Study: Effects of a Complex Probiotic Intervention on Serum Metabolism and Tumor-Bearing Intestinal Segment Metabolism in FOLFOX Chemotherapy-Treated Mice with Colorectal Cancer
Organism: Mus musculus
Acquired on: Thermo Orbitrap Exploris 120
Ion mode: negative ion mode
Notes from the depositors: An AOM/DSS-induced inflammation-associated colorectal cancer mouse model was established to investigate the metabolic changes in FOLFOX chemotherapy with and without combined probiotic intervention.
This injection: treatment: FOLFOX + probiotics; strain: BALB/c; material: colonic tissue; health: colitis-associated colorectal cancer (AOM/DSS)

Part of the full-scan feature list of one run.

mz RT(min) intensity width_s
326.988 4.15 1.5e5 10
642.156 4.15 1.5e5 3
429.054 4.16 1.7e6 3
246.061 4.16 1.2e6 3
459.064 4.16 8.9e5 3
217.002 4.16 6.7e5 25
228.051 4.16 6.0e5 3
519.085 4.16 5.4e5 3
311.049 4.16 5.0e5 3
260.040 4.16 3.8e5 3
323.028 4.16 3.8e5 5
232.129 4.16 3.3e5 4
565.046 4.16 3.0e5 3
298.069 4.16 2.9e5 3
312.058 4.16 2.5e5 3
329.029 4.16 1.7e5 3
313.989 4.16 1.6e5 10
401.059 4.16 1.5e5 2
218.030 4.17 4.6e5 3
362.049 4.17 3.9e5 5
236.023 4.17 3.9e5 3
226.011 4.17 1.9e5 8
241.002 4.17 1.6e5 4
220.983 4.17 1.5e5 9
337.081 4.18 1.3e6 3
157.014 4.18 3.9e5 3
259.140 4.18 3.5e5 4
359.063 4.18 1.8e5 3
281.978 4.18 1.5e5 20
244.022 4.19 5.7e5 6
446.070 4.19 4.9e5 2
652.080 4.19 4.4e5 4
445.052 4.19 3.2e5 3
382.051 4.19 2.6e5 6
325.536 4.19 2.4e5 3
101.980 4.19 1.9e5 20
306.049 4.19 1.9e5 5
301.162 4.19 1.9e5 4
243.038 4.19 1.8e5 6
228.027 4.19 1.7e5 15
230.125 4.19 1.7e5 6
354.060 4.21 7.6e5 3
426.161 4.21 1.7e5 4
347.039 4.22 6.2e5 6
330.996 4.22 4.4e5 19
147.029 4.22 3.2e5 33
274.032 4.22 2.9e5 12
243.027 4.22 2.9e5 5
250.038 4.22 1.7e5 3
195.905 4.22 1.5e5 17
254.015 4.23 7.5e5 14
204.014 4.23 6.6e5 3
146.045 4.23 6.3e5 5
190.035 4.23 5.0e5 4
199.001 4.23 5.0e5 9
154.062 4.23 4.1e5 23
235.953 4.23 3.7e5 12
273.156 4.23 2.3e5 3
145.014 4.23 2.3e5 6
143.991 4.23 1.8e5 21
210.972 4.24 1.4e6 22
194.905 4.24 8.4e5 19
282.974 4.24 5.8e5 21
146.965 4.24 4.4e5 19
173.965 4.24 3.4e5 20
262.953 4.24 3.4e5 19
243.061 4.24 3.0e5 3
425.079 4.24 2.0e5 3
235.008 4.24 1.9e5 22
272.882 4.24 1.9e5 19
348.915 4.24 1.7e5 19
205.035 4.25 6.8e5 6
384.032 4.25 4.0e5 3
132.995 4.25 3.5e5 21
302.146 4.25 3.1e5 4
200.965 4.25 2.4e5 19
172.957 4.25 1.8e5 21
231.027 4.25 1.6e5 6
117.019 4.26 9.2e5 4
651.095 4.26 4.6e5 3
281.014 4.26 4.5e5 20
209.975 4.26 3.4e5 21
161.009 4.26 3.1e5 5
290.945 4.26 1.6e5 20
482.101 4.27 1.2e6 3
247.056 4.27 8.2e5 3
287.952 4.27 6.3e5 20
229.046 4.27 4.2e5 3
297.069 4.27 3.7e5 3
313.043 4.27 2.0e5 3
504.083 4.27 1.9e5 3
336.999 4.27 1.7e5 12
166.975 4.29 1.1e6 4
196.975 4.29 5.2e5 3
289.948 4.29 2.9e5 20
366.926 4.29 2.6e5 20
242.990 4.29 2.3e5 8
244.952 4.29 1.6e5 3
426.021 4.30 1.8e6 6
274.140 4.30 6.1e5 4
448.003 4.30 2.5e5 5
332.109 4.30 2.0e5 3
338.065 4.30 1.5e5 3
431.069 4.30 1.5e5 3
310.956 4.31 1.6e6 3
232.952 4.31 1.5e6 4
244.970 4.31 1.2e6 3
322.044 4.31 7.8e5 6
254.899 4.31 7.5e5 3
310.929 4.31 7.1e5 3
214.941 4.31 6.1e5 4
324.972 4.31 3.0e5 3
384.993 4.31 2.3e5 4
176.956 4.31 2.3e5 4
370.923 4.31 2.1e5 3
274.933 4.31 2.1e5 4
436.986 4.31 1.8e5 6
332.938 4.31 1.7e5 3
258.959 4.31 1.5e5 4
354.982 4.31 1.5e5 3
158.993 4.32 5.7e5 4
289.032 4.33 1.8e6 6
202.119 4.33 3.2e5 6
189.003 4.34 9.1e5 3
341.024 4.34 5.3e5 12
549.061 4.34 1.5e5 4
289.114 4.36 1.3e6 3
343.999 4.36 2.4e5 11
370.999 4.36 1.9e5 11
549.143 4.36 1.5e5 3
362.049 4.37 3.0e5 6
311.096 4.37 2.6e5 3
271.104 4.37 1.8e5 3
640.138 4.38 1.0e6 4
293.996 4.38 5.0e5 6
610.111 4.38 4.1e5 3
368.058 4.38 1.9e5 6
259.140 4.38 1.8e5 4
319.043 4.38 1.4e5 7
111.008 4.39 1.8e6 38
447.061 4.39 4.9e5 4
372.969 4.39 4.6e5 7
480.999 4.39 2.2e5 5
463.035 4.39 1.5e5 4
446.140 4.40 1.3e6 3
545.039 4.40 2.2e5 4
337.039 4.40 1.7e5 6
298.931 4.40 1.7e5 8
349.016 4.41 7.2e5 4
685.108 4.41 3.9e5 3
258.037 4.41 2.8e5 7
541.033 4.41 2.4e5 3
87.008 4.41 2.1e5 76
415.003 4.42 1.8e6 3
378.980 4.42 1.2e6 4
523.056 4.42 8.5e5 7
445.014 4.42 4.6e5 4
394.954 4.42 4.2e5 4
416.965 4.42 3.8e5 4
639.009 4.42 3.1e5 3
596.916 4.42 2.8e5 3
292.946 4.42 2.6e5 3
429.019 4.42 2.5e5 4
498.939 4.42 2.4e5 4
514.913 4.42 1.8e5 4
489.040 4.42 1.8e5 4
654.982 4.42 1.5e5 3
184.985 4.44 1.2e6 10
476.957 4.44 1.0e6 4
574.934 4.44 8.9e5 3
310.956 4.44 8.6e5 4
347.001 4.44 8.0e5 6
254.899 4.44 6.5e5 8
492.931 4.44 4.2e5 4
590.907 4.44 3.5e5 5
451.048 4.44 3.3e5 5
358.946 4.44 3.2e5 4
340.967 4.44 3.1e5 6
672.909 4.44 2.9e5 3
736.985 4.44 2.5e5 3
617.027 4.44 2.5e5 3
324.972 4.44 2.5e5 6
694.891 4.44 2.1e5 3
612.889 4.44 1.9e5 4
314.975 4.44 1.8e5 3
387.009 4.44 1.7e5 8
710.865 4.44 1.6e5 3
496.931 4.44 1.6e5 5
312.918 4.44 1.5e5 6
354.983 4.44 1.4e5 7
252.942 4.45 1.3e6 5
454.975 4.45 1.1e6 5
252.951 4.45 8.4e5 7
662.155 4.45 2.9e5 4
242.990 4.45 1.7e5 7
330.574 4.45 1.6e5 3
552.951 4.45 1.6e5 3
273.001 4.46 1.1e6 3
428.855 4.46 5.3e5 22
370.979 4.46 3.9e5 3
414.845 4.46 2.6e5 20
314.027 4.46 2.4e5 2
630.817 4.46 2.0e5 4
282.952 4.46 1.9e5 8
428.982 4.46 1.9e5 3
312.941 4.46 1.7e5 9
266.967 4.46 1.7e5 11
646.789 4.46 1.6e5 5
288.986 4.46 1.5e5 8
314.904 4.47 1.6e6 34
412.881 4.47 1.5e6 22
194.937 4.47 9.8e5 21
512.821 4.47 5.0e5 20
510.860 4.47 3.1e5 21
582.116 4.47 2.7e5 2
526.832 4.47 2.3e5 20
178.884 4.47 2.0e5 22
282.962 4.47 2.0e5 12
595.993 4.47 1.9e5 6
326.988 4.47 1.7e5 12
693.970 4.47 1.6e5 6
98.955 4.47 1.5e5 20
296.981 4.48 5.4e5 16
575.883 4.48 1.7e5 9
400.040 4.48 1.5e5 6
357.946 4.49 7.0e5 8
629.894 4.49 3.8e5 8
275.016 4.49 3.0e5 4
373.921 4.49 2.7e5 9
569.873 4.49 2.2e5 9
400.988 4.49 1.8e5 5
555.863 4.49 1.8e5 9
98.973 4.49 1.6e5 21
531.918 4.50 8.0e5 8
158.925 4.50 6.5e5 19
335.965 4.50 6.2e5 7
390.899 4.50 6.0e5 15
553.901 4.50 3.7e5 10
258.985 4.50 3.6e5 4
749.853 4.50 2.7e5 8
219.977 4.50 2.3e5 7
256.970 4.50 2.2e5 3
275.943 4.50 2.1e5 8
710.892 4.50 1.9e5 5
618.002 4.50 1.9e5 5
212.980 4.50 1.9e5 3
476.983 4.50 1.7e5 5
136.964 4.50 1.5e5 4
727.871 4.50 1.5e5 7
689.832 4.50 1.5e5 10
672.937 4.52 8.6e5 5
455.924 4.52 6.0e5 8
574.959 4.52 5.6e5 5
694.919 4.52 5.0e5 6
770.914 4.52 4.9e5 5
715.980 4.52 3.8e5 5
792.895 4.52 3.3e5 5
165.040 4.52 3.1e5 70
813.958 4.52 3.0e5 5
281.030 4.52 3.0e5 5
596.942 4.52 2.8e5 6
471.897 4.52 2.7e5 8
234.940 4.52 2.5e5 3
222.014 4.52 2.1e5 8
498.966 4.52 2.1e5 5
673.859 4.52 2.0e5 10
911.933 4.52 1.8e5 4
196.950 4.52 1.7e5 20
505.987 4.52 1.7e5 5
890.871 4.52 1.7e5 5
433.941 4.53 7.1e5 7
259.970 4.53 7.0e5 8
667.850 4.53 2.3e5 9
651.876 4.54 4.7e5 10
400.027 4.55 1.4e6 2
209.029 4.55 4.9e5 71
554.121 4.55 3.5e5 3
709.119 4.56 1.8e6 3
667.062 4.56 3.4e5 3
462.065 4.56 2.8e5 3
731.101 4.56 2.4e5 3
669.058 4.56 1.8e5 3
230.529 4.56 1.7e5 3
905.072 4.56 1.7e5 3
333.027 4.56 1.5e5 3
807.096 4.57 3.6e5 3
633.125 4.57 2.1e5 3
829.077 4.57 1.6e5 3
198.964 4.57 1.5e5 6
714.983 4.61 2.0e5 7
421.053 4.61 1.9e5 7
519.030 4.62 3.1e5 6
617.006 4.62 2.0e5 7
812.960 4.62 2.0e5 6
323.077 4.62 1.6e5 7
378.011 4.63 9.6e5 8
191.030 4.63 3.8e5 50
399.993 4.63 3.4e5 9
671.941 4.63 3.4e5 8
561.077 4.63 2.7e5 6
659.053 4.63 2.3e5 6
855.007 4.63 1.9e5 5
611.920 4.63 1.7e5 11
463.100 4.63 1.6e5 7
475.988 4.64 1.7e6 8
168.042 4.64 1.0e6 8
573.964 4.64 8.9e5 8
497.970 4.64 4.6e5 10
693.923 4.64 3.7e5 9
757.030 4.64 2.0e5 6
280.035 4.65 1.5e6 8
595.947 4.65 4.4e5 9
791.899 4.65 2.0e5 9
513.944 4.65 1.9e5 9
368.998 4.70 2.3e5 7
330.878 4.72 5.1e5 36
254.912 4.73 1.6e6 14
216.928 4.73 1.3e6 47
532.841 4.73 3.4e5 13
197.894 4.73 2.5e5 22
186.964 4.74 1.1e6 32
334.878 4.74 9.8e5 21
236.902 4.74 9.8e5 17
198.917 4.74 5.6e5 47
336.886 4.74 4.6e5 35
232.902 4.74 4.0e5 48
434.864 4.74 3.8e5 30
450.838 4.74 3.1e5 32
548.814 4.74 2.8e5 11
454.837 4.74 2.2e5 29
534.803 4.74 2.1e5 9
314.893 4.74 1.6e5 26
314.880 4.75 3.8e5 9
274.871 4.75 2.6e5 9
625.184 4.76 3.5e5 2
1025.339 4.76 2.4e5 3
291.082 4.76 2.4e5 11
467.034 4.78 8.6e5 10
684.969 4.78 1.9e5 8
586.993 4.80 3.6e5 12
369.057 4.80 3.1e5 9
171.910 4.80 1.6e5 12
641.144 4.80 1.6e5 7
602.966 4.80 1.5e5 11
407.013 4.80 1.5e5 15
228.920 4.81 1.1e6 10
271.080 4.81 5.4e5 11
565.010 4.81 3.6e5 9
255.106 4.81 3.5e5 19
543.168 4.81 2.0e5 7
131.082 4.81 1.9e5 12
309.036 4.81 1.9e5 18
156.936 4.81 1.9e5 30
343.993 4.82 1.0e6 10
293.062 4.82 5.2e5 15
391.039 4.82 4.5e5 14
489.017 4.82 4.2e5 11
504.990 4.82 1.6e5 11
445.191 4.82 1.5e5 7
413.021 4.83 1.7e5 17
159.965 4.84 4.1e5 47
191.028 4.84 3.5e5 36
145.098 4.86 1.2e6 9
282.974 4.86 6.0e5 31
265.056 4.86 3.0e5 11
281.014 4.87 2.4e5 27
191.034 4.87 1.6e5 44
323.145 4.88 4.0e5 7
421.121 4.88 2.6e5 7
281.978 4.90 1.5e5 30
356.860 4.94 2.3e5 32
118.998 4.97 4.3e5 32
116.982 5.01 2.3e5 33
210.972 5.03 8.7e5 33
274.989 5.03 2.3e5 24
352.860 5.10 3.3e5 36
396.854 5.10 1.6e5 23
308.854 5.11 1.8e5 17
209.975 5.12 2.1e5 33
294.992 5.13 1.9e6 25
293.996 5.13 4.8e5 22
314.879 5.13 3.8e5 17
385.005 5.13 2.5e5 20
330.996 5.13 2.4e5 25
311.855 5.13 2.2e5 17
269.942 5.13 2.2e5 30
314.858 5.13 1.9e5 18
270.938 5.14 8.5e5 30
313.003 5.14 4.4e5 34
274.871 5.14 3.6e5 14
371.973 5.16 5.8e5 14
101.024 5.16 4.7e5 81
310.854 5.16 3.7e5 18
290.945 5.16 3.3e5 20
330.900 5.16 3.2e5 12
306.856 5.16 3.2e5 17
126.905 5.16 1.6e5 44
280.908 5.16 1.5e5 23
270.888 5.16 1.5e5 12
234.913 5.17 1.3e6 14
